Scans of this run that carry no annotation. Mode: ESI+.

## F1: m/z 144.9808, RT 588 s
121.9643 100
144.9796 52
131.9586 30
104.0430 12

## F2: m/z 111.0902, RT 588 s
111.0897 100
110.0702 24
111.0514 10

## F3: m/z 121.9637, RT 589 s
121.9609 100
95.0569 33
105.0419 25

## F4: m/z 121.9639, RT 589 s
106.0710 100

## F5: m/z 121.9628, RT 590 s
95.0603 100
121.9641 73
82.0657 23

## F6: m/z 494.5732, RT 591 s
494.5683 100
98.9823 5
309.1255 4
158.9639 4
91.9751 4
350.9932 4
426.9231 3
260.1117 3
489.8069 3
492.3543 3
362.0975 3
492.0337 3
327.8723 2
440.2757 2
275.8448 2
358.1086 2
212.2316 2
268.8273 2
326.1107 2
358.9545 2

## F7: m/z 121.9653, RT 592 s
121.9641 100
98.1307 8

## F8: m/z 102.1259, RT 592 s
102.1250 100
85.0498 26

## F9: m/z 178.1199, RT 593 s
178.1216 100
136.0857 6
137.0909 5
137.0672 5
120.9332 4
166.9803 4
119.0447 3

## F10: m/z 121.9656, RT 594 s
121.9637 100
95.0550 12

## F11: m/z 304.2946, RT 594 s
304.2963 100
212.2359 49
190.0276 27
213.2502 21
104.0096 21
91.0542 18
276.7235 17
168.0178 16
104.9831 13
258.9985 11
302.2979 11
236.9915 10
302.1739 8

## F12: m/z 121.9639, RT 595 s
121.9644 100
83.0590 52
105.0569 24

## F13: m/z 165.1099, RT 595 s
165.1098 100
124.0846 83
125.0713 18
84.0419 11
125.0894 8
149.0781 8
83.0639 7
123.0451 7
150.0004 7
154.0523 7
110.0793 6
147.0605 6
136.1081 5
148.0839 5
147.0899 4

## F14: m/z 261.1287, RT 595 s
261.1294 100
90.9762 12
214.1409 5
202.0816 4
244.1187 3
259.1153 2

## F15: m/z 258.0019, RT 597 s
90.9751 100
104.0076 20
190.0223 20
87.9770 16
189.1053 12
229.1311 10
139.1109 9
256.2536 9
217.9960 7
191.0045 7
159.0919 6

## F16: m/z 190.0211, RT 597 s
104.0072 100
87.9750 31
190.0197 13
147.0116 11
107.0615 11
125.0682 10
163.1273 9
104.0421 8
172.0658 7
147.9297 5
148.0563 5

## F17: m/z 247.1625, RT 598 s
124.0846 100
206.1379 16
125.0874 12
148.0865 10
217.1125 6
187.0044 5
124.0551 5
165.1083 4

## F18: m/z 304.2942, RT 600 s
168.0334 100
91.0535 51
212.2359 49
258.0029 44
222.0593 35
226.7898 34
104.0067 32
132.0632 30
190.0169 27
147.0165 26
159.9654 26
113.0520 21
223.0153 20
302.1857 20
302.3064 20
170.9604 19
191.0227 19
170.0280 18

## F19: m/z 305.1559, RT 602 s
305.1580 100
212.2372 15
91.0519 13
168.0334 7
258.1569 6
213.2394 5
162.1038 4
169.0079 4
170.0311 3
200.0773 3
302.9858 3
151.0112 3
303.2308 3
191.0091 3
303.1372 3
147.0135 2
87.9764 2

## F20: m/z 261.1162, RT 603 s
79.0280 100
257.0599 62
234.1881 54
259.1080 51
164.0748 44

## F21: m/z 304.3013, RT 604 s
91.0507 100
147.0125 77
212.2385 70
302.3060 68
104.0103 55
190.0140 49
240.1749 49
170.0279 45
171.9939 39
256.9648 36
158.9622 30
285.3129 30
80.9469 27
151.0119 27
169.0423 26
168.0237 24

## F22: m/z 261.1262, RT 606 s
261.1288 100
90.9752 16
258.2846 7
162.1017 6
101.0663 5
238.9994 5

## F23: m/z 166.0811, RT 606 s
124.0851 100
125.0671 14
148.0874 10
83.0583 7
84.0630 5
125.0902 5
82.0635 4
84.0420 4

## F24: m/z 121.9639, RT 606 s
121.9651 100
96.0759 7

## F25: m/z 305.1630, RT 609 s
170.0274 100
168.0515 63
168.0325 62
190.0162 54
91.0482 46
104.0091 42
164.9183 42
78.9779 29
147.0182 29
191.0159 28
303.1106 28
303.1423 20

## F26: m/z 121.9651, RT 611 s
121.9649 100
98.1373 26
82.0634 12

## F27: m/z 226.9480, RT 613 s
90.9746 100
158.9634 33
184.0221 9
226.9511 7
111.1145 6
170.0973 5

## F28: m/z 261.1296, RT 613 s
261.1288 100
90.9741 11
119.0564 4
148.0663 4
242.1397 4
202.0949 3
104.0064 3
91.9763 3
220.1726 3
175.1217 2

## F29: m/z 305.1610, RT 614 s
212.2362 100
190.0169 67
170.0269 66
91.0557 58
168.0343 52
155.9756 48
90.9766 42
213.2387 38
236.9851 32
138.9038 31
148.0102 29
151.0081 28
104.0050 27
303.1497 24
87.9724 19
171.9930 19
236.0324 16

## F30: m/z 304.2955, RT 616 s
304.2973 100
170.0284 41
168.0385 32
190.0185 23
212.2325 22
91.0544 16
188.0444 15
258.0046 13
114.0606 12
259.1533 10
104.0080 9
255.0984 8
153.0504 8
151.0081 7
191.0160 7
80.9449 6
284.2728 6

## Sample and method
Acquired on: maXis
Study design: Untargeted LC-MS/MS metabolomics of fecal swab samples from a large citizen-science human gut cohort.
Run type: blank
Project: AmericanGut3K dataset
